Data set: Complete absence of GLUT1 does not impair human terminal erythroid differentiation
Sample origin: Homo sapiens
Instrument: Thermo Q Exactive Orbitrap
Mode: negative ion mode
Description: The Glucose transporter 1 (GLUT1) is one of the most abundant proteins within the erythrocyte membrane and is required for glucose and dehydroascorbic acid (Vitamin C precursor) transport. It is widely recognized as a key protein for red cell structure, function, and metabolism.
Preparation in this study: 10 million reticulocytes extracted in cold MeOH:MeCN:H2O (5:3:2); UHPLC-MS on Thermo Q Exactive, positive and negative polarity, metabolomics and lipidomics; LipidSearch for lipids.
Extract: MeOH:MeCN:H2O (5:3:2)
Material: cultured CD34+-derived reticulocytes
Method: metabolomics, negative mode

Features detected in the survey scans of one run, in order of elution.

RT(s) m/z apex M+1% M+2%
78 212.978 2.0e3 - -
78 155.107 1.8e3 - -
78 181.008 1.4e3 - -
78 115.919 2.4e4 - -
78 162.892 1.8e4 - -
78 162.967 1.6e4 - -
78 146.960 1.4e4 - -
78 159.893 1.3e4 - -
78 160.892 1.2e4 - -
78 156.894 1.1e4 - -
78 204.912 1.1e4 - -
78 158.892 7.5e3 - -
78 161.893 7.3e3 - -
78 178.933 7.2e3 - -
78 228.931 6.7e3 - -
78 220.944 5.9e3 - -
78 132.922 4.4e3 - -
78 310.878 3.5e3 - -
78 185.154 3.0e3 - -
78 270.942 2.5e3 - -
78 260.848 2.4e3 - -
78 239.077 2.4e3 - -
78 213.055 2.3e3 - -
78 246.898 2.2e3 - -
78 196.905 2.1e3 - -
78 236.861 2.1e3 - -
78 172.928 1.9e3 - -
78 330.942 1.8e3 - -
78 175.958 1.7e3 - -
78 228.030 1.6e3 - -
78 178.948 1.5e3 - -
78 334.896 1.4e3 - -
78 174.946 1.4e3 - -
78 304.964 1.4e3 - -
78 180.965 1.4e3 - -
79 78.957 1.1e4 - -
79 96.959 6.2e3 - -
79 118.925 4.2e3 - -
79 95.979 2.8e3 - -
79 198.891 1.7e3 - -
79 445.084 1.6e3 - -
79 284.898 1.6e3 - -
79 162.959 1.2e4 - -
79 134.972 5.5e3 - -
79 159.014 3.5e3 - -
79 176.935 2.7e3 - -
79 87.018 2.2e3 - -
79 74.992 1.9e3 - -
79 167.019 1.7e3 - -
79 231.021 1.4e3 - -
80 164.894 7.1e3 - -
80 76.968 4.4e3 - -
80 432.816 1.7e3 - -
80 244.963 1.6e3 - -
80 272.861 1.6e3 - -
81 127.075 1.5e3 - -
81 178.902 2.8e3 - -
81 200.889 1.6e3 - -
82 118.926 4.7e3 - -
82 137.034 1.9e3 - -
82 148.938 1.6e3 - -
82 78.917 1.5e3 - -
82 204.970 6.6e3 - -
82 188.010 1.8e3 - -
82 449.043 1.4e3 - -
83 84.989 3.2e4 - -
83 130.049 2.0e3 - -
83 194.876 1.9e3 - -
83 108.900 1.6e3 - -
83 160.948 1.6e3 - -
83 96.007 1.4e3 - -
84 101.059 4.3e3 - -
84 239.871 2.5e3 - -
84 181.071 1.5e3 - -
85 134.971 5.3e3 - -
85 463.113 1.9e3 - -
85 141.018 1.4e3 - -
85 132.899 7.9e3 - -
85 118.925 5.3e3 - -
85 137.890 4.9e3 - -
85 84.027 2.9e3 - -
85 98.970 1.8e3 - -
85 155.001 1.6e3 - -
86 234.872 3.8e3 - -
86 93.033 3.3e3 - -
86 151.888 1.7e3 - -
86 154.883 1.6e3 - -
86 172.022 1.5e3 - -
86 213.055 1.4e3 - -
87 134.972 4.6e3 - -
87 164.962 1.9e3 - -
87 145.049 1.8e3 - -
87 85.003 1.7e3 - -
87 244.874 1.7e3 - -
87 368.836 1.8e3 - -
88 114.933 1.3e4 - -
88 122.966 2.6e3 - -
88 112.002 1.9e3 - -
88 136.890 3.4e4 - -
88 150.888 1.6e4 - -
88 118.898 5.0e3 - -
88 152.885 5.0e3 - -
88 180.859 2.9e3 - -
88 120.895 2.6e3 - -
88 597.099 2.5e3 - -
88 152.938 2.4e3 - -
88 582.140 1.6e3 - -
88 154.995 1.4e3 - -
89 96.959 8.7e3 - -
89 74.992 2.3e3 - -
89 96.975 2.1e3 - -
89 242.872 1.9e3 - -
89 230.045 1.5e3 - -
89 334.896 1.5e3 - -
89 116.919 2.4e3 - -
89 118.941 1.4e3 - -
90 522.083 1.6e3 - -
90 237.871 3.6e3 - -
90 118.929 2.9e3 - -
90 144.065 1.6e3 - -
90 216.054 1.4e3 - -
90 804.106 1.4e3 - -
91 117.003 3.6e3 - -
91 177.859 1.8e3 - -
91 184.949 1.6e3 - -
91 123.055 1.5e3 - -
91 120.922 1.4e3 - -
91 192.066 6.5e3 - -
91 240.870 5.0e3 - -
91 196.868 2.4e3 - -
91 180.965 2.0e3 - -
91 262.929 1.5e3 - -
91 224.032 1.5e3 - -
92 366.844 1.4e3 - -
92 241.181 1.5e3 - -
93 134.972 5.7e3 - -
93 118.965 5.5e3 - -
93 208.061 5.2e3 - -
93 90.970 3.8e3 - -
93 86.023 2.3e3 - -
93 131.034 2.2e3 - -
93 181.008 2.1e3 - -
93 220.918 1.9e3 - -
93 96.921 1.8e3 - -
93 182.967 1.8e3 - -
93 178.887 1.7e3 - -
93 212.986 1.6e3 - -
93 172.928 1.6e3 - -
93 163.060 1.4e3 - -
93 151.039 6.4e3 - -
93 136.931 1.9e3 - -
93 236.870 1.9e3 - -
93 213.185 1.8e3 - -
94 241.217 2.4e3 - -
94 641.126 2.0e3 - -
94 212.849 1.7e3 - -
94 118.925 4.5e3 - -
94 198.970 1.9e3 - -
94 168.910 1.7e3 - -
94 238.094 1.6e3 - -
94 242.911 1.6e3 - -
94 85.003 1.4e3 - -
95 135.893 1.4e4 - -
95 202.987 1.1e4 - -
95 119.945 7.3e3 - -
95 222.976 5.4e3 - -
95 150.909 2.2e3 - -
95 192.910 1.8e3 - -
95 656.160 1.5e3 - -
95 176.969 2.6e3 - -
95 463.113 2.2e3 - -
95 145.061 2.0e3 - -
95 803.106 2.0e3 - -
95 747.136 2.0e3 - -
95 671.100 1.8e3 - -
95 240.945 1.7e3 - -
95 304.964 1.5e3 - -
95 228.030 1.5e3 - -
96 150.001 2.3e3 - -
96 108.900 2.3e3 - -
96 274.932 1.9e3 - -
96 116.971 1.1e4 - -
96 132.980 3.8e3 - -
96 305.079 1.9e3 - -
96 82.028 1.7e3 - -
96 130.956 1.6e3 - -
96 209.849 1.5e3 - -
96 128.979 1.5e3 - -
97 145.031 2.7e3 - -
97 146.937 2.0e3 - -
97 129.018 1.9e3 - -
97 99.044 1.7e3 - -
97 143.914 1.7e3 - -
97 190.927 1.5e3 - -
97 96.008 1.5e3 - -
97 143.990 3.2e3 - -
97 212.986 1.8e3 - -
98 233.154 2.4e3 - -
98 316.927 1.7e3 - -
98 175.958 1.9e3 - -
98 160.953 1.9e3 - -
98 220.913 1.8e3 - -
98 120.922 1.4e3 - -
99 201.025 4.8e3 - -
99 106.927 4.0e3 - -
99 68.994 4.0e3 - -
99 234.975 3.6e3 - -
99 224.032 2.6e3 - -
99 118.931 2.6e3 - -
99 178.948 2.6e3 - -
99 138.889 2.5e3 - -
99 222.955 2.3e3 - -
99 286.937 2.3e3 - -
99 254.997 2.1e3 - -
99 113.034 1.9e3 - -
99 164.962 1.7e3 - -
99 804.106 1.7e3 - -
99 260.916 1.6e3 - -
99 187.009 1.8e4 - -
99 102.987 4.7e3 - -
99 92.927 3.5e3 - -
99 746.138 3.1e3 - -
99 667.141 2.6e3 - -
99 85.028 2.5e3 - -
99 302.911 2.2e3 - -
99 671.100 2.1e3 - -
99 180.859 2.0e3 - -
99 137.034 1.9e3 - -
99 731.177 1.8e3 - -
99 508.122 1.8e3 - -
99 156.998 1.7e3 - -
99 149.936 1.7e3 - -
100 130.982 2.9e4 - -
100 146.922 1.5e4 - -
100 144.998 1.4e4 - -
100 95.023 7.2e3 - -
100 109.039 5.5e3 - -
100 117.054 5.4e3 - -
100 220.960 4.4e3 - -
100 217.002 2.3e3 - -
100 123.007 2.1e3 - -
100 88.002 1.9e3 - -
100 228.964 1.8e3 - -
100 148.938 1.7e3 - -
100 231.021 1.5e3 - -
100 174.955 4.4e4 - -
100 188.971 3.0e4 - -
100 146.960 1.9e4 - -
100 160.938 1.6e4 - -
100 160.975 1.5e4 - -
100 192.928 1.1e4 - -
100 90.932 1.1e4 - -
100 261.088 7.6e3 - -
100 176.949 4.3e3 - -
100 194.923 4.1e3 - -
100 162.954 2.9e3 - -
100 168.998 2.3e3 - -
100 220.965 2.2e3 - -
100 130.086 2.1e3 - -
100 158.081 1.8e3 - -
100 125.034 1.8e3 - -
100 162.939 1.7e3 - -
100 142.924 1.6e3 - -
100 118.040 1.4e3 - -
101 381.107 1.0e4 - -
101 261.041 4.2e3 - -
101 129.003 3.1e3 - -
101 146.995 2.3e3 - -
101 144.065 2.1e3 - -
101 144.073 1.4e3 - -
101 329.054 5.7e4 - -
101 327.096 3.4e4 - -
101 283.049 3.1e4 - -
101 335.062 2.9e4 - -
101 346.021 2.6e4 - -
101 385.011 2.5e4 - -
101 305.049 2.1e4 - -
101 381.068 1.9e4 - -
101 319.025 1.8e4 - -
101 271.070 1.7e4 - -
101 145.086 1.7e4 - -
101 351.036 1.6e4 - -
101 155.070 1.4e4 - -
101 217.107 1.2e4 - -
101 685.201 1.0e4 19 -
101 165.018 8.2e3 - -
101 215.092 7.8e3 - -
101 116.034 7.5e3 - -
101 74.023 6.9e3 - -
101 197.081 5.3e3 - -
101 72.007 5.1e3 - -
101 289.129 3.8e3 - -
101 241.038 2.7e3 - -
101 250.144 2.6e3 - -
101 102.932 2.5e3 - -
101 141.054 1.6e3 - -
101 97.064 1.5e3 - -
102 134.060 5.6e4 - -
102 238.072 4.1e4 - -
102 227.092 2.6e4 - -
102 317.114 1.2e4 - -
102 325.033 4.8e3 - -
102 80.915 4.5e3 - -
102 231.123 4.7e4 - -
102 178.050 4.1e4 - -
102 215.128 3.0e4 - -
102 135.044 2.7e4 - -
102 243.123 1.1e4 - -
102 189.112 8.6e3 - -
102 287.150 7.5e3 - -
102 273.134 3.9e3 - -
102 131.983 3.5e3 - -
103 157.086 4.6e4 10 -
103 391.005 4.1e4 - -
103 183.004 3.6e4 - -
103 306.076 3.1e4 - -
103 421.036 2.8e4 - -
103 183.102 2.8e4 - -
103 411.007 2.4e4 - -
103 159.101 2.3e4 - -
103 237.113 1.6e4 - -
103 439.047 1.4e4 - -
103 199.097 1.3e4 - -
103 305.139 1.2e4 - -
103 255.114 1.2e4 - -
103 229.134 1.2e4 - -
103 166.050 1.1e4 - -
103 329.160 9.7e3 - -
103 225.113 9.5e3 - -
103 241.107 7.5e3 - -
103 162.933 7.3e3 - -
103 144.922 7.0e3 - -
103 173.994 6.8e3 - -
103 238.912 6.7e3 - -
103 271.155 6.7e3 - -
103 181.086 5.1e3 - -
103 188.009 4.9e3 - -
103 116.919 4.8e3 - -
103 138.055 4.5e3 - -
103 229.108 4.5e3 - -
103 328.058 3.1e3 - -
103 315.145 2.8e3 - -
103 256.959 2.3e3 - -
103 212.978 6.1e4 - -
103 208.061 5.5e4 - -
103 211.097 5.0e4 - -
103 167.019 4.1e4 - -
103 333.091 4.1e4 - -
103 164.071 3.9e4 - -
103 289.069 3.2e4 - -
103 177.091 2.2e4 - -
103 325.165 1.9e4 - -
103 297.171 1.7e4 - -
103 213.113 1.6e4 - -
103 214.144 1.5e4 - -
103 233.121 1.5e4 - -
103 301.165 1.3e4 - -
103 168.102 1.0e4 - -
103 174.991 8.9e3 - -
103 179.070 8.4e3 - -
103 257.139 8.1e3 - -
103 255.123 7.9e3 - -
103 148.918 6.5e3 - -
103 283.155 5.9e3 - -
103 223.097 5.6e3 - -
103 299.150 5.3e3 - -
103 165.091 5.1e3 - -
103 139.111 5.1e3 - -
103 165.055 4.9e3 - -
103 341.160 4.7e3 - -
103 281.139 4.5e3 - -
103 205.086 4.3e3 - -
103 285.134 4.0e3 - -
103 162.930 3.4e3 - -
103 316.890 3.4e3 - -
103 297.134 3.2e3 - -
103 175.968 2.7e3 - -
104 115.075 5.7e4 - -
104 197.020 4.4e4 - -
104 229.144 3.1e4 - -
104 227.128 2.7e4 9 -
104 195.065 2.5e4 - -
104 191.107 1.6e4 - -
104 269.139 1.1e4 - -
104 206.944 9.1e3 - -
104 208.960 8.3e3 - -
104 127.111 8.2e3 - -
104 226.965 5.4e3 - -
104 207.138 4.8e3 - -
104 127.075 4.8e3 - -
104 209.118 4.7e3 - -
104 101.059 4.5e3 - -
104 285.171 4.1e3 - -
104 251.128 4.0e3 - -
104 195.102 3.9e3 - -
104 208.939 3.7e3 - -
104 73.028 3.6e3 - -
104 343.176 3.3e3 - -
104 112.039 2.8e3 - -
104 173.117 6.1e4 8 -
